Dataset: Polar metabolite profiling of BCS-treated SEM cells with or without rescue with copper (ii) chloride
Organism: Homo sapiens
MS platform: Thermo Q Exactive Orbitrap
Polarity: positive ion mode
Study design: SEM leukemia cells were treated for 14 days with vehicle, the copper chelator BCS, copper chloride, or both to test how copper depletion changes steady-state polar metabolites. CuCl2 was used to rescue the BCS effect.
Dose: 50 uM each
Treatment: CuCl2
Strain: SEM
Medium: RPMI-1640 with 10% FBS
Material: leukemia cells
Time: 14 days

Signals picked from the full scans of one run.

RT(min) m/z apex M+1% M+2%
8.28 322.008 2.8e5 - -
8.28 344.040 2.3e5 - -
8.28 142.134 1.6e5 - -
8.28 286.103 1.3e5 - -
8.28 351.027 1.3e5 - -
8.28 158.165 1.2e5 - -
8.30 129.055 7.8e5 - -
8.30 90.055 7.7e5 - -
8.30 393.049 6.5e5 - -
8.30 442.058 6.4e5 - -
8.30 305.001 6.4e5 - -
8.30 261.059 5.2e5 - -
8.30 257.077 5.2e5 - -
8.30 450.046 5.1e5 - -
8.30 245.077 4.6e5 - -
8.30 125.035 4.5e5 - -
8.30 263.000 4.5e5 - -
8.30 275.076 4.4e5 - -
8.30 248.076 4.4e5 - -
8.30 503.050 4.3e5 - -
8.30 721.050 4.2e5 - -
8.30 382.999 3.6e5 - -
8.30 315.069 3.6e5 - -
8.30 197.056 3.5e5 - -
8.30 200.113 3.5e5 - -
8.30 164.055 3.4e5 - -
8.30 285.071 3.3e5 - -
8.30 389.055 3.3e5 - -
8.30 340.986 3.2e5 - -
8.30 100.112 3.2e5 - -
8.30 144.066 2.6e5 - -
8.30 274.056 2.6e5 - -
8.30 184.073 2.6e5 - -
8.30 261.072 2.5e5 - -
8.30 326.088 2.3e5 - -
8.30 375.089 2.3e5 - -
8.30 121.028 2.2e5 - -
8.30 188.092 2.2e5 - -
8.30 192.062 2.2e5 - -
8.30 174.204 2.1e5 - -
8.30 147.080 2.1e5 - -
8.30 268.102 2.1e5 - -
8.30 384.148 2.1e5 - -
8.30 216.050 2.0e5 - -
8.30 550.063 2.0e5 - -
8.30 472.128 2.0e5 - -
8.30 229.199 2.0e5 - -
8.30 154.050 2.0e5 - -
8.30 514.054 1.9e5 - -
8.30 170.045 1.9e5 - -
8.30 413.125 1.8e5 - -
8.30 112.039 1.7e5 - -
8.30 156.065 1.7e5 - -
8.30 350.107 1.7e5 - -
8.30 291.118 1.6e5 - -
8.30 290.087 1.5e5 - -
8.30 265.103 1.5e5 - -
8.30 558.016 1.5e5 - -
8.30 276.195 1.5e5 - -
8.30 362.107 1.4e5 - -
8.30 95.060 1.4e5 - -
8.30 502.243 1.4e5 - -
8.30 250.988 1.3e5 - -
8.30 347.096 1.3e5 - -
8.33 165.076 8.0e5 - -
8.33 278.086 8.0e5 - -
8.33 177.043 8.0e5 - -
8.33 391.052 7.7e5 - -
8.33 245.065 7.5e5 - -
8.33 707.070 7.3e5 - -
8.33 239.139 7.2e5 - -
8.33 257.048 6.7e5 - -
8.33 173.044 6.5e5 - -
8.33 208.081 6.3e5 - -
8.33 210.061 6.1e5 - -
8.33 197.045 6.0e5 - -
8.33 143.034 5.9e5 - -
8.33 353.098 5.9e5 - -
8.33 262.092 5.8e5 - -
8.33 244.190 5.5e5 - -
8.33 166.071 5.4e5 - -
8.33 312.092 5.4e5 - -
8.33 215.066 5.3e5 - -
8.33 191.066 5.2e5 - -
8.33 335.015 4.9e5 - -
8.33 246.061 4.9e5 - -
8.33 140.034 4.7e5 - -
8.33 173.056 4.6e5 - -
8.33 360.967 4.5e5 - -
8.33 147.065 4.4e5 - -
8.33 149.044 4.4e5 - -
8.33 173.008 4.3e5 - -
8.33 395.045 4.3e5 - -
8.33 167.034 4.2e5 - -
8.33 259.043 4.0e5 - -
8.33 552.061 4.0e5 - -
8.33 185.027 3.9e5 - -
8.33 162.040 3.9e5 - -
8.33 181.061 3.7e5 - -
8.33 418.960 3.7e5 - -
8.33 276.071 3.7e5 - -
8.33 351.009 3.6e5 - -
8.33 495.062 3.5e5 - -
8.33 293.097 3.5e5 - -
8.33 283.078 3.5e5 - -
8.33 308.097 3.2e5 - -
8.33 79.229 3.1e5 - -
8.33 230.006 3.1e5 - -
8.33 293.010 3.1e5 - -
8.33 243.048 3.0e5 - -
8.33 257.066 3.0e5 - -
8.33 287.076 2.9e5 - -
8.33 336.072 2.9e5 - -
8.33 293.039 2.9e5 - -
8.33 660.059 2.8e5 - -
8.33 658.062 2.8e5 - -
8.33 554.053 2.8e5 - -
8.33 111.044 2.8e5 - -
8.33 103.039 2.7e5 - -
8.33 322.076 2.6e5 - -
8.33 184.006 2.6e5 - -
8.33 296.097 2.6e5 - -
8.33 213.094 2.5e5 - -
8.33 254.086 2.5e5 - -
8.33 79.007 2.5e5 - -
8.33 287.059 2.4e5 - -
8.33 226.092 2.4e5 - -
8.33 234.061 2.4e5 - -
8.33 266.087 2.3e5 - -
8.33 174.076 2.3e5 - -
8.33 342.101 2.3e5 - -
8.33 176.055 2.3e5 - -
8.33 79.450 2.3e5 - -
8.33 607.058 2.2e5 - -
8.33 113.023 2.2e5 - -
8.33 134.019 2.1e5 - -
8.33 605.060 2.1e5 - -
8.33 85.028 2.0e5 - -
8.33 355.063 2.0e5 - -
8.33 297.058 2.0e5 - -
8.33 551.063 2.0e5 - -
8.33 338.341 2.0e5 - -
8.33 127.039 1.9e5 - -
8.33 154.086 1.9e5 - -
8.33 317.085 1.9e5 - -
8.33 232.043 1.9e5 - -
8.33 169.049 1.9e5 - -
8.33 219.057 1.8e5 - -
8.33 138.055 1.8e5 - -
8.33 113.107 1.8e5 - -
8.33 331.065 1.7e5 - -
8.33 449.037 1.7e5 - -
8.33 313.051 1.7e5 - -
8.33 118.065 1.7e5 - -
8.33 125.023 1.6e5 - -
8.33 225.039 1.6e5 - -
8.33 79.672 1.3e5 - -
8.33 178.035 1.1e5 - -
8.35 236.014 7.2e5 - -
8.35 315.174 6.0e5 - -
8.35 209.044 6.0e5 - -
8.35 185.044 5.7e5 - -
8.35 292.102 5.6e5 - -
8.35 157.049 5.4e5 - -
8.35 319.041 5.3e5 - -
8.35 106.086 5.1e5 - -
8.35 233.066 4.6e5 - -
8.35 359.012 4.5e5 - -
8.35 285.094 4.4e5 - -
8.35 238.092 4.3e5 - -
8.35 263.076 4.2e5 - -
8.35 283.049 4.1e5 - -
8.35 142.050 4.0e5 - -
8.35 221.065 3.9e5 - -
8.35 294.082 3.9e5 - -
8.35 212.084 3.8e5 - -
8.35 179.034 3.6e5 - -
8.35 231.049 3.4e5 - -
8.35 230.066 3.3e5 - -
8.35 264.071 3.0e5 - -
8.35 206.066 2.7e5 - -
8.35 367.004 2.7e5 - -
8.35 139.039 2.7e5 - -
8.35 242.066 2.6e5 - -
8.35 180.087 2.3e5 - -
8.35 117.070 2.3e5 - -
8.35 201.040 2.2e5 - -
8.35 383.216 2.2e5 - -
8.35 151.039 2.2e5 - -
8.35 434.933 2.2e5 - -
8.35 161.056 2.0e5 - -
8.35 114.055 1.9e5 - -
8.35 289.053 1.8e5 - -
8.35 251.988 1.8e5 - -
8.35 272.076 1.7e5 - -
8.35 317.047 1.7e5 - -
8.35 373.074 1.6e5 - -
8.35 388.064 1.6e5 - -
8.35 153.066 1.5e5 - -
8.35 193.133 1.5e5 - -
